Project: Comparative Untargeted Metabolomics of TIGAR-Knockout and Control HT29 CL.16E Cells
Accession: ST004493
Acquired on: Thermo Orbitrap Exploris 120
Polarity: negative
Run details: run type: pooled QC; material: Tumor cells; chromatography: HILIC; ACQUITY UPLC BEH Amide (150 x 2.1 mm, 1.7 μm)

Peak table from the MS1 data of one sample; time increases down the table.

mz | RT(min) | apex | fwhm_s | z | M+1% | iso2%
368.2371 | 1.38 | 8.3e4 | 2 | - | - | -
257.1144 | 1.38 | 8.1e4 | 3 | - | - | -
320.1354 | 1.38 | 6.4e5 | 2 | 1 | 14 | -
268.1318 | 1.38 | 6.1e5 | 2 | - | - | -
277.1557 | 1.38 | 5.6e5 | 1 | - | - | -
169.0619 | 1.38 | 4.5e5 | 17 | - | - | -
151.0513 | 1.38 | 4.0e5 | 5 | - | - | -
321.0931 | 1.38 | 4.0e5 | 2 | - | - | -
198.0328 | 1.38 | 3.9e5 | 2 | - | - | -
369.1679 | 1.38 | 3.4e5 | 2 | - | - | -
311.1265 | 1.38 | 3.3e5 | 2 | - | - | -
327.1390 | 1.38 | 3.2e5 | 1 | - | - | -
315.2542 | 1.38 | 3.1e5 | 2 | - | - | -
279.0931 | 1.38 | 2.9e5 | 92 | 1 | 18 | -
279.9941 | 1.38 | 2.9e5 | 1 | - | - | -
220.1190 | 1.38 | 2.4e5 | 2 | - | - | -
233.0932 | 1.38 | 2.3e5 | 2 | - | - | -
338.1180 | 1.38 | 2.1e5 | 1 | 1 | 28 | -
171.1027 | 1.38 | 2.0e5 | 2 | - | - | -
354.1088 | 1.38 | 1.8e5 | 1 | - | - | -
313.1233 | 1.38 | 1.8e5 | 1 | - | - | -
320.1252 | 1.38 | 1.8e5 | 1 | - | - | -
394.0904 | 1.38 | 1.7e5 | 2 | - | - | -
203.0871 | 1.38 | 1.6e5 | 3 | - | - | -
313.2384 | 1.38 | 1.5e5 | 3 | - | - | -
378.2043 | 1.38 | 1.5e5 | 2 | - | - | -
361.1169 | 1.38 | 1.4e5 | 77 | - | - | -
351.2168 | 1.38 | 1.3e5 | 1 | - | - | -
326.1248 | 1.38 | 1.3e5 | 2 | - | - | -
363.1131 | 1.38 | 1.2e5 | 3 | - | - | -
200.0299 | 1.38 | 1.2e5 | 1 | - | - | -
308.0559 | 1.38 | 1.2e5 | 39 | - | - | -
218.0821 | 1.38 | 1.1e5 | 1 | - | - | -
225.0632 | 1.38 | 9.2e4 | 2 | - | - | -
312.1199 | 1.38 | 8.4e4 | 1 | - | - | -
247.0824 | 1.38 | 7.8e4 | 3 | - | - | -
372.1239 | 1.38 | 7.1e4 | 3 | - | - | -
231.0880 | 1.38 | 6.9e4 | 3 | - | - | -
200.0500 | 1.39 | 6.4e5 | 2 | - | - | -
170.9884 | 1.39 | 5.5e5 | 2 | - | - | -
338.9610 | 1.39 | 5.5e5 | 2 | 1 | 20 | 47
315.1746 | 1.39 | 4.3e5 | 1 | - | - | -
393.0442 | 1.39 | 4.0e5 | 2 | 1 | 25 | 14
227.0674 | 1.39 | 2.9e5 | 17 | - | - | -
382.2724 | 1.39 | 2.7e5 | 1 | - | - | -
301.0057 | 1.39 | 2.7e5 | 2 | - | - | -
380.2203 | 1.39 | 2.6e5 | 2 | - | - | -
226.9966 | 1.39 | 2.0e5 | 2 | - | - | -
160.0376 | 1.39 | 1.9e5 | 4 | - | - | -
256.0388 | 1.39 | 1.8e5 | 2 | - | - | -
325.1417 | 1.39 | 1.6e5 | 2 | - | - | -
284.0349 | 1.39 | 1.6e5 | 1 | - | - | -
356.9892 | 1.39 | 1.6e5 | 2 | - | - | -
287.2229 | 1.39 | 1.3e5 | 2 | - | - | -
222.0521 | 1.39 | 1.2e5 | 2 | - | - | -
327.2180 | 1.39 | 1.2e5 | 2 | - | - | -
199.0183 | 1.39 | 1.2e5 | 1 | - | - | -
346.1053 | 1.39 | 1.2e5 | 2 | - | - | -
302.9853 | 1.39 | 1.1e5 | 2 | - | - | -
292.1070 | 1.39 | 1.1e5 | 1 | - | - | -
297.0737 | 1.39 | 1.1e5 | 1 | - | - | -
342.2277 | 1.39 | 1.0e5 | 2 | - | - | -
287.0456 | 1.39 | 1.0e5 | 3 | - | - | -
284.1508 | 1.39 | 9.6e4 | 1 | - | - | -
272.1144 | 1.39 | 9.0e4 | 2 | - | - | -
311.2230 | 1.39 | 8.8e4 | 3 | - | - | -
157.0870 | 1.39 | 7.9e4 | 2 | - | - | -
258.0553 | 1.39 | 7.6e4 | 7 | - | - | -
252.0877 | 1.39 | 7.6e4 | 2 | - | - | -
226.0071 | 1.39 | 7.0e4 | 1 | - | - | -
158.0282 | 1.39 | 6.9e4 | 3 | - | - | -
220.0650 | 1.39 | 6.7e5 | 1 | - | - | -
264.0215 | 1.39 | 5.3e5 | 2 | - | - | -
354.9924 | 1.39 | 3.8e5 | 2 | - | - | -
343.2049 | 1.39 | 3.7e5 | 2 | - | - | -
188.0353 | 1.39 | 3.4e5 | 1 | - | - | -
331.1067 | 1.39 | 3.4e5 | 2 | - | - | -
225.0518 | 1.39 | 2.9e5 | 11 | - | - | -
348.1016 | 1.39 | 2.7e5 | 2 | 1 | 27 | -
386.2113 | 1.39 | 2.4e5 | 1 | - | - | -
228.0449 | 1.39 | 2.3e5 | 2 | - | - | -
256.1919 | 1.39 | 1.9e5 | 1 | - | - | -
366.2775 | 1.39 | 1.8e5 | 2 | - | - | -
201.0340 | 1.39 | 1.8e5 | 2 | - | - | -
286.1123 | 1.39 | 1.6e5 | 2 | - | - | -
313.0517 | 1.39 | 1.5e5 | 3 | - | - | -
275.0453 | 1.39 | 1.5e5 | 2 | - | - | -
282.1096 | 1.39 | 1.5e5 | 2 | - | - | -
319.0267 | 1.39 | 1.3e5 | 2 | - | - | -
320.0907 | 1.39 | 1.2e5 | 3 | - | - | -
153.0670 | 1.39 | 1.2e5 | 3 | - | - | -
261.1066 | 1.39 | 1.1e5 | 2 | - | - | -
355.1104 | 1.39 | 1.1e5 | 2 | - | - | -
397.1088 | 1.39 | 9.5e4 | 3 | - | - | -
359.1001 | 1.39 | 8.5e4 | 3 | - | - | -
165.0669 | 1.39 | 8.2e4 | 3 | - | - | -
273.1091 | 1.39 | 7.5e4 | 1 | - | - | -
213.0880 | 1.39 | 7.3e4 | 3 | - | - | -
327.0674 | 1.40 | 5.8e5 | 3 | 1 | 13 | 37
229.1558 | 1.40 | 4.7e5 | 2 | - | - | -
278.1528 | 1.40 | 4.6e5 | 1 | - | - | -
338.2469 | 1.40 | 3.2e5 | 2 | - | - | -
335.1080 | 1.40 | 2.9e5 | 9 | 1 | 13 | -
301.1589 | 1.40 | 2.4e5 | 1 | - | - | -
358.1085 | 1.40 | 2.3e5 | 12 | - | - | -
180.0779 | 1.40 | 1.7e5 | 27 | - | - | -
383.0927 | 1.40 | 1.7e5 | 3 | - | - | -
280.1498 | 1.40 | 1.6e5 | 1 | - | - | -
352.2619 | 1.40 | 1.4e5 | 1 | - | - | -
388.1871 | 1.40 | 1.3e5 | 1 | - | - | -
158.0823 | 1.40 | 1.2e5 | 2 | - | - | -
214.0293 | 1.40 | 1.1e5 | 10 | - | - | -
270.1093 | 1.40 | 1.1e5 | 3 | - | - | -
295.1301 | 1.40 | 1.0e5 | 3 | - | - | -
340.2429 | 1.40 | 1.0e5 | 2 | - | - | -
290.0631 | 1.40 | 9.0e4 | 3 | - | - | -
299.0723 | 1.40 | 8.7e4 | 3 | - | - | -
369.0772 | 1.40 | 8.2e4 | 3 | - | - | -
325.0517 | 1.40 | 8.0e4 | 5 | - | - | -
170.8333 | 1.40 | 7.7e4 | 107 | - | - | -
184.0979 | 1.40 | 7.0e4 | 1 | - | - | -
360.1052 | 1.40 | 6.9e4 | 59 | - | - | -
390.1796 | 1.41 | 4.2e5 | 3 | 1 | 17 | 29
188.0928 | 1.41 | 3.4e5 | 3 | - | - | -
163.8403 | 1.41 | 2.5e5 | 5 | - | - | -
165.8374 | 1.41 | 2.3e5 | 5 | - | - | -
284.1249 | 1.41 | 2.2e5 | 3 | - | - | -
278.0801 | 1.41 | 1.8e5 | 2 | - | - | -
398.2655 | 1.41 | 1.6e5 | 2 | - | - | -
247.1122 | 1.41 | 1.1e5 | 2 | - | - | -
208.9346 | 1.41 | 1.1e5 | 10 | - | - | -
232.9248 | 1.41 | 9.7e4 | 5 | - | - | -
341.0458 | 1.41 | 7.9e4 | 10 | - | - | -
275.0802 | 1.41 | 7.7e4 | 17 | - | - | -
180.8597 | 1.41 | 7.3e4 | 5 | - | - | -
324.2312 | 1.41 | 2.3e5 | 2 | - | - | -
286.0505 | 1.41 | 1.8e5 | 5 | 1 | 13 | -
326.2279 | 1.41 | 8.7e4 | 2 | - | - | -
244.1192 | 1.41 | 7.6e4 | 2 | - | - | -
266.0238 | 1.43 | 1.1e5 | 4 | - | - | -
176.0387 | 1.44 | 3.5e5 | 5 | 1 | 8 | -
190.0544 | 1.45 | 3.2e5 | 8 | - | - | -
155.0285 | 1.47 | 4.0e5 | 4 | 1 | 8 | -
215.0611 | 1.47 | 2.6e5 | 4 | 1 | 11 | -
251.0377 | 1.48 | 2.8e5 | 4 | 1 | 10 | 29
234.0110 | 1.48 | 7.2e4 | 3 | - | - | -
334.1155 | 1.49 | 1.4e5 | 11 | - | - | -
160.0376 | 1.49 | 1.3e5 | 1 | - | - | -
176.8434 | 1.49 | 1.2e5 | 48 | - | - | -
182.9715 | 1.49 | 9.1e4 | 12 | - | - | -
178.8430 | 1.49 | 8.7e4 | 31 | - | - | -
165.0190 | 1.50 | 7.6e4 | 10 | - | - | -
348.1140 | 1.51 | 3.1e5 | 97 | - | - | -
200.9119 | 1.51 | 7.6e4 | 11 | - | - | -
160.0376 | 1.52 | 1.3e5 | 2 | - | - | -
256.1919 | 1.52 | 1.2e5 | 3 | - | - | -
339.0576 | 1.53 | 3.5e5 | 7 | - | - | -
288.1276 | 1.53 | 8.2e4 | 5 | - | - | -
173.1183 | 1.54 | 2.8e5 | 4 | 1 | 13 | -
366.0685 | 1.54 | 1.3e5 | 7 | - | - | -
170.0360 | 1.54 | 7.7e4 | 14 | - | - | -
228.0449 | 1.55 | 2.5e5 | 32 | 1 | 15 | -
370.1039 | 1.55 | 1.4e5 | 11 | - | - | -
210.0520 | 1.55 | 9.6e4 | 15 | - | - | -
192.0489 | 1.55 | 6.4e5 | 4 | 1 | 12 | 6
333.0917 | 1.55 | 3.9e5 | 4 | 1 | 19 | -
289.1019 | 1.55 | 1.3e5 | 4 | 1 | 19 | -
190.0721 | 1.55 | 6.8e4 | 3 | - | - | -
342.1551 | 1.55 | 6.8e4 | 3 | - | - | -
379.0617 | 1.56 | 5.3e5 | 4 | 1 | 21 | 64
152.0273 | 1.57 | 6.2e5 | 23 | 1 | 18 | 35
163.0402 | 1.57 | 2.9e5 | 13 | - | - | -
200.0501 | 1.58 | 5.7e5 | 20 | - | - | -
177.0306 | 1.59 | 7.0e4 | 55 | - | - | -
319.0165 | 1.59 | 1.0e5 | 43 | - | - | -
270.1171 | 1.60 | 1.3e5 | 6 | 1 | 23 | -
196.0114 | 1.62 | 3.9e5 | 6 | 1 | 8 | -
300.0396 | 1.62 | 2.7e5 | 93 | - | - | -
304.0945 | 1.63 | 7.4e4 | 5 | - | - | -
249.0188 | 1.64 | 9.6e4 | 9 | - | - | -
216.0338 | 1.64 | 6.8e4 | 8 | - | - | -
227.0927 | 1.64 | 1.0e5 | 6 | - | - | -
358.1866 | 1.65 | 8.9e4 | 3 | - | - | -
166.0181 | 1.67 | 3.3e5 | 12 | 1 | 5 | -
319.0759 | 1.67 | 1.7e5 | 16 | - | - | -
331.1068 | 1.67 | 1.1e5 | 69 | - | - | -
183.0410 | 1.67 | 8.1e4 | 97 | - | - | -
275.0870 | 1.67 | 1.3e5 | 12 | 1 | 21 | -
252.0436 | 1.68 | 1.1e5 | 4 | - | - | -
264.0215 | 1.69 | 1.7e5 | 10 | 1 | 13 | 41
285.0881 | 1.69 | 1.3e5 | 12 | 1 | 23 | -
157.0442 | 1.69 | 1.1e5 | 14 | - | - | -
228.0245 | 1.69 | 9.6e4 | 5 | - | - | -
198.0342 | 1.71 | 3.9e5 | 13 | - | - | -
251.0374 | 1.71 | 9.0e4 | 14 | - | - | -
215.0611 | 1.72 | 9.7e4 | 14 | - | - | -
271.0411 | 1.73 | 1.7e5 | 111 | - | - | -
371.1043 | 1.74 | 3.9e5 | 110 | 1 | 18 | 37
336.1584 | 1.75 | 8.1e4 | 18 | - | - | -
300.0676 | 1.76 | 2.4e5 | 110 | - | - | -
